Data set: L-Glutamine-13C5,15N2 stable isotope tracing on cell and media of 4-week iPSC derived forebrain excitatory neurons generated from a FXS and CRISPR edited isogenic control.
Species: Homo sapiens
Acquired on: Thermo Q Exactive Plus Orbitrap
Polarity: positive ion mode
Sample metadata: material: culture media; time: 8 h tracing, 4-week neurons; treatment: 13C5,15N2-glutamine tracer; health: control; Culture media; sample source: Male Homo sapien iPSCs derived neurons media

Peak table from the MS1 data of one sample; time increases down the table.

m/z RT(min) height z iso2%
299.044 5.79 2.5e5 - -
482.197 5.79 2.2e5 - -
169.097 5.79 1.8e5 - -
291.070 5.79 1.0e5 - -
324.096 5.79 9.3e4 - -
184.072 5.79 6.0e4 - -
494.158 5.81 8.6e4 - -
179.118 5.81 4.9e4 - -
177.077 5.84 6.7e4 - -
185.129 5.84 5.6e4 - -
354.079 5.86 1.3e5 - -
168.066 5.88 2.9e5 - -
323.062 5.88 1.4e5 - -
249.061 5.88 1.3e5 - -
258.109 5.88 7.4e4 - -
91.095 5.88 5.2e4 - -
138.055 5.91 2.3e5 - -
134.118 5.91 2.2e5 - -
440.094 5.91 1.6e5 - -
251.070 5.91 9.1e4 - -
122.007 5.91 6.9e4 - -
222.098 5.91 4.9e4 - -
137.090 5.91 4.3e4 - -
135.081 5.91 4.1e4 - -
266.074 5.93 2.5e5 - -
129.066 5.93 1.6e5 - -
157.061 5.93 1.5e5 - -
87.045 5.93 4.8e4 - -
115.087 5.95 7.5e5 - -
95.061 5.95 7.1e5 - -
107.061 5.95 6.1e5 - -
112.051 5.95 6.0e5 - -
206.104 5.95 5.4e5 1 -
244.092 5.95 1.5e5 - -
156.991 5.95 8.3e4 - -
462.076 5.95 7.9e4 - -
147.055 5.95 6.9e4 - -
125.091 5.95 6.4e4 - -
163.087 5.95 5.5e4 - -
165.068 5.95 5.5e4 - -
286.310 5.95 4.8e4 - -
194.103 5.95 4.7e4 - -
198.149 5.95 4.7e4 - -
192.175 5.95 4.4e4 - -
158.093 5.95 4.3e4 - -
166.975 5.95 4.2e4 - -
282.048 5.98 7.0e4 - -
122.060 5.98 5.5e4 - -
301.093 5.98 5.1e4 - -
231.134 5.98 4.0e4 - -
150.091 5.98 3.9e4 - -
228.232 6.00 1.7e5 - -
168.946 6.03 7.0e4 - -
208.170 6.03 6.9e4 - -
120.973 6.03 6.0e4 - -
194.067 6.03 4.4e4 - -
144.928 6.05 3.3e5 - -
194.048 6.05 2.1e5 - -
186.944 6.05 9.0e4 - -
164.930 6.05 8.2e4 - -
212.033 6.05 7.8e4 - -
191.180 6.05 5.3e4 - -
180.138 6.05 3.8e4 - -
234.918 6.07 7.7e4 - -
227.114 6.07 5.8e4 - -
209.139 6.07 5.6e4 - -
137.984 6.07 4.6e4 - -
133.080 6.07 4.0e4 - -
167.154 6.10 2.4e5 - -
187.108 6.10 1.8e5 - -
78.956 6.10 7.1e4 - -
436.342 6.10 7.0e4 - -
174.998 6.10 5.6e4 - -
250.892 6.10 5.4e4 - -
160.902 6.10 4.3e4 - -
141.051 6.10 3.7e4 - -
302.123 6.12 9.7e4 - -
236.149 6.12 4.8e4 - -
216.049 6.12 4.8e4 - -
239.128 6.12 4.8e4 - -
204.087 6.15 7.4e4 - -
245.101 6.15 7.0e4 - -
220.041 6.15 6.9e4 - -
400.887 6.15 4.7e4 - -
221.092 6.15 4.4e4 - -
284.331 6.17 7.8e4 - -
113.091 6.17 6.7e4 - -
417.376 6.17 5.7e4 - -
174.113 6.17 5.5e4 - -
141.085 6.17 5.4e4 - -
302.196 6.17 5.2e4 - -
200.165 6.17 3.7e4 - -
150.077 6.19 1.1e5 - -
205.084 6.19 8.0e4 - -
153.054 6.19 6.3e4 - -
167.118 6.19 5.6e4 - -
324.217 6.19 5.3e4 - -
190.013 6.19 5.2e4 - -
215.103 6.19 5.2e4 - -
184.133 6.19 5.0e4 - -
328.296 6.19 4.9e4 - -
184.073 6.19 4.4e4 - -
183.088 6.19 4.3e4 - -
428.275 6.22 1.9e5 - -
174.039 6.22 1.8e5 - -
178.108 6.22 1.3e5 - -
368.425 6.22 9.5e4 - -
83.086 6.22 9.1e4 - -
130.098 6.22 6.1e4 - -
275.104 6.22 5.1e4 - -
244.079 6.24 2.0e5 - -
221.075 6.24 1.8e5 - -
163.075 6.24 1.4e5 - -
261.144 6.24 6.8e4 - -
101.060 6.24 5.9e4 - -
147.077 6.24 5.5e4 - -
284.961 6.24 5.4e4 - -
268.014 6.24 5.4e4 - -
225.196 6.24 5.2e4 - -
286.238 6.24 4.3e4 - -
245.076 6.27 5.0e5 1 -
185.165 6.27 2.4e5 - -
217.118 6.27 8.3e4 - -
118.094 6.27 7.2e4 - -
186.076 6.27 6.1e4 - -
209.103 6.27 5.3e4 - -
166.072 6.29 4.7e5 - -
373.138 6.29 9.2e4 - -
82.049 6.29 8.1e4 - -
203.139 6.29 7.4e4 - -
203.077 6.29 7.0e4 - -
268.177 6.29 6.8e4 - -
453.343 6.29 6.4e4 - -
229.118 6.29 5.6e4 - -
365.207 6.29 5.6e4 - -
159.113 6.31 7.3e5 1 -
202.043 6.31 2.5e5 - -
339.195 6.31 1.5e5 - -
301.111 6.31 1.4e5 - -
190.050 6.31 7.7e4 - -
257.124 6.31 7.0e4 - -
212.106 6.31 7.0e4 - -
269.211 6.31 6.2e4 - -
162.050 6.34 6.7e5 - -
167.070 6.34 1.3e5 - -
298.161 6.34 1.2e5 - -
320.143 6.34 1.2e5 - -
238.086 6.34 8.2e4 - -
126.128 6.34 6.8e4 - -
263.135 6.34 6.5e4 - -
128.047 6.34 5.6e4 - -
76.095 6.36 7.0e5 - -
188.054 6.36 3.5e5 - -
118.082 6.36 3.0e5 - -
222.109 6.36 1.5e5 - -
118.092 6.36 1.3e5 - -
194.103 6.36 8.6e4 - -
94.046 6.36 6.2e4 - -
201.160 6.36 5.7e4 - -
400.887 6.36 5.6e4 - -
228.123 6.36 5.3e4 - -
113.082 6.36 4.8e4 - -
113.035 6.39 2.8e5 - -
284.099 6.39 2.1e5 - -
72.079 6.39 1.5e5 - -
223.075 6.39 1.3e5 - -
212.085 6.39 1.1e5 - -
307.077 6.39 1.0e5 - -
95.024 6.39 8.9e4 - -
299.095 6.39 7.2e4 - -
260.197 6.39 6.4e4 - -
112.040 6.39 5.5e4 - -
118.071 6.41 7.2e5 - -
306.081 6.41 4.9e5 - -
137.082 6.41 3.7e5 - -
213.160 6.41 7.7e4 - -
168.069 6.41 7.3e4 - -
134.081 6.41 5.9e4 - -
206.067 6.41 5.6e4 - -
119.075 6.43 6.2e5 - -
101.071 6.43 5.8e5 - -
152.057 6.43 2.8e5 - -
322.055 6.43 2.5e5 - -
319.114 6.43 2.4e5 - -
71.063 6.43 2.0e5 - -
364.171 6.43 1.7e5 - -
149.060 6.43 1.1e5 - -
170.129 6.43 6.6e4 - -
119.084 6.46 2.8e5 - -
182.092 6.46 2.1e5 - -
116.111 6.46 1.0e5 - -
183.113 6.46 7.9e4 - -
118.075 6.48 3.3e5 - -
116.062 6.48 2.8e5 - -
160.035 6.48 2.8e5 - -
123.092 6.48 2.1e5 - -
116.078 6.48 1.9e5 - -
200.027 6.48 1.1e5 - -
300.645 6.48 1.1e5 - -
127.062 6.48 9.3e4 - -
158.100 6.48 9.2e4 - -
186.160 6.48 5.5e4 - -
71.063 6.50 3.3e5 - -
162.076 6.50 1.3e5 - -
116.084 6.50 1.1e5 - -
175.119 6.50 8.9e4 - -
220.925 6.50 8.3e4 - -
172.170 6.50 7.7e4 - -
338.183 6.50 7.3e4 - -
266.080 6.50 5.6e4 - -
293.171 6.53 4.6e5 - -
195.088 6.53 8.7e4 - -
147.169 6.53 7.7e4 - -
163.112 6.53 7.6e4 - -
354.169 6.53 6.5e4 - -
170.096 6.53 6.0e4 - -
226.180 6.53 5.9e4 - -
75.076 6.55 3.2e5 - -
139.098 6.55 1.8e5 - -
73.070 6.55 1.6e5 - -
327.158 6.55 1.3e5 - -
237.196 6.55 1.1e5 - -
142.948 6.55 9.7e4 - -
125.090 6.55 8.8e4 - -
218.103 6.55 8.8e4 - -
196.108 6.55 8.2e4 - -
203.103 6.55 7.8e4 - -
125.071 6.58 6.0e5 - -
191.093 6.58 1.2e5 - -
370.164 6.58 7.1e4 - -
180.102 6.58 7.0e4 - -
177.077 6.58 6.9e4 - -
100.087 6.58 6.1e4 - -
236.164 6.58 6.0e4 - -
136.087 6.60 7.0e5 - -
126.066 6.60 5.2e5 - -
337.179 6.60 4.4e5 - -
116.066 6.60 2.9e5 - -
116.080 6.60 2.5e5 - -
116.062 6.60 2.4e5 - -
84.056 6.60 1.9e5 - -
164.082 6.60 1.8e5 - -
82.066 6.60 1.5e5 - -
123.075 6.60 1.2e5 - -
205.108 6.60 9.7e4 - -
708.511 6.60 7.7e4 - -
328.296 6.60 6.7e4 - -
302.196 6.60 6.6e4 - -
113.091 6.60 6.6e4 - -
105.111 6.60 5.2e4 - -
263.146 6.62 2.6e5 - -
138.103 6.62 2.3e5 - -
134.071 6.62 1.9e5 - -
183.078 6.62 1.9e5 - -
164.071 6.62 1.6e5 - -
116.058 6.62 1.0e5 - -
197.103 6.62 8.8e4 - -
163.133 6.62 8.4e4 - -
206.081 6.62 8.0e4 - -
137.107 6.62 7.6e4 - -
107.049 6.62 7.1e4 - -
261.121 6.62 5.9e4 - -
91.055 6.65 7.4e5 - -
142.096 6.65 4.0e5 - -
171.075 6.65 3.8e5 - -
116.076 6.65 3.2e5 - -
242.019 6.65 2.1e5 - -
600.283 6.65 1.5e5 - -
363.090 6.65 1.5e5 - -
132.081 6.65 1.3e5 - -
204.063 6.65 1.2e5 - -
189.114 6.65 1.1e5 - -
142.061 6.65 1.1e5 - -
130.098 6.65 7.2e4 - -
126.128 6.65 5.2e4 - -
118.065 6.67 4.6e5 - -
241.155 6.67 3.6e5 - -
365.105 6.67 2.5e5 - -
123.067 6.67 2.3e5 - -
121.065 6.67 2.1e5 - -
223.108 6.67 1.9e5 - -
116.082 6.67 1.4e5 - -
455.185 6.67 1.4e5 - -
139.062 6.67 7.8e4 - -
193.095 6.67 7.1e4 - -
400.244 6.67 7.1e4 - -
383.217 6.67 6.5e4 - -
174.112 6.67 5.9e4 - -
632.156 6.67 5.9e4 - -
95.050 6.69 4.4e5 - -
429.101 6.69 2.2e5 - -
582.273 6.69 1.4e5 - -
232.065 6.69 1.3e5 - -
137.060 6.69 1.3e5 - -
87.100 6.69 6.6e4 - -
156.113 6.69 6.6e4 - -
137.082 6.72 5.1e5 - -
260.072 6.72 2.8e5 - -
148.087 6.72 2.8e5 - -
416.373 6.72 2.0e5 - -
142.086 6.72 2.0e5 - -
102.067 6.72 1.9e5 - -
85.040 6.72 1.4e5 - -
105.045 6.72 1.3e5 - -
160.076 6.72 1.2e5 - -
437.133 6.72 1.2e5 - -
141.077 6.72 1.1e5 - -
307.065 6.72 9.7e4 - -
216.124 6.72 8.9e4 - -
211.105 6.72 8.5e4 - -
267.072 6.72 8.3e4 - -
127.062 6.72 8.2e4 - -
245.101 6.72 7.9e4 - -
141.085 6.72 7.4e4 - -
92.058 6.72 7.2e4 - -
286.237 6.72 6.8e4 - -
592.299 6.72 6.6e4 - -
99.056 6.74 7.5e5 - -
101.071 6.74 7.0e5 - -
126.066 6.74 5.3e5 - -
85.077 6.74 4.4e5 - -
139.018 6.74 4.0e5 - -
149.082 6.74 3.8e5 - -
163.098 6.74 3.7e5 - -
154.098 6.74 3.5e5 - -
100.051 6.74 2.8e5 - -
139.087 6.74 2.8e5 - -
128.082 6.74 2.4e5 - -
175.098 6.74 2.3e5 - -
179.093 6.74 2.1e5 - -
227.048 6.74 1.7e5 - -
89.071 6.74 1.5e5 - -
187.098 6.74 1.4e5 - -
96.056 6.74 1.4e5 - -
152.071 6.74 1.3e5 - -
286.104 6.74 1.3e5 - -
150.066 6.74 1.2e5 - -
163.054 6.74 9.4e4 - -
264.001 6.74 9.2e4 - -
184.108 6.74 8.5e4 - -
95.086 6.74 6.9e4 - -
94.046 6.74 6.4e4 - -
184.133 6.74 5.9e4 - -
220.925 6.74 5.9e4 - -
286.310 6.74 5.7e4 - -
284.035 6.74 5.2e4 - -
178.086 6.74 4.8e4 - -
111.056 6.77 5.9e5 - -
138.066 6.77 4.1e5 - -
277.083 6.77 3.2e5 - -
87.056 6.77 2.5e5 - -
150.103 6.77 2.2e5 - -
170.092 6.77 1.7e5 - -
188.093 6.77 1.0e5 - -
293.057 6.77 9.2e4 - -
275.103 6.77 8.5e4 - -
299.065 6.77 8.0e4 - -
150.078 6.77 7.5e4 - -
285.083 6.77 5.6e4 - -
194.092 6.77 5.5e4 - -
197.129 6.77 5.3e4 - -
206.067 6.77 5.3e4 - -
113.071 6.79 7.5e5 - -
248.027 6.79 2.1e5 - -
300.159 6.79 1.5e5 - -
181.108 6.79 1.5e5 - -
178.098 6.79 1.4e5 - -
445.165 6.79 1.3e5 - -
99.067 6.79 1.3e5 - -
165.113 6.79 1.3e5 - -
285.069 6.79 9.7e4 - -
169.109 6.79 7.7e4 - -
186.113 6.79 6.8e4 - -
134.060 6.79 5.0e4 - -
151.098 6.81 3.8e5 - -
89.108 6.81 3.7e5 - -
155.093 6.81 1.5e5 - -
288.203 6.81 1.5e5 - -
101.035 6.81 1.3e5 - -
198.124 6.81 1.3e5 - -
161.082 6.81 1.2e5 - -
180.113 6.81 1.1e5 - -
207.124 6.81 8.6e4 - -
162.103 6.84 2.6e5 - -
125.038 6.84 1.3e5 - -
187.144 6.84 1.2e5 - -
213.123 6.84 1.2e5 - -
266.080 6.84 8.2e4 - -
113.083 6.84 7.0e4 - -
212.106 6.84 5.8e4 - -
125.071 6.86 6.3e5 1 -
108.056 6.86 1.6e5 - -
140.126 6.86 7.2e4 - -
223.154 6.86 7.1e4 - -
209.139 6.86 5.6e4 - -
144.982 6.88 6.4e5 - -
164.067 6.88 5.7e5 - -
146.980 6.88 2.9e5 - -
153.077 6.88 1.5e5 - -
162.104 6.91 5.1e5 - -
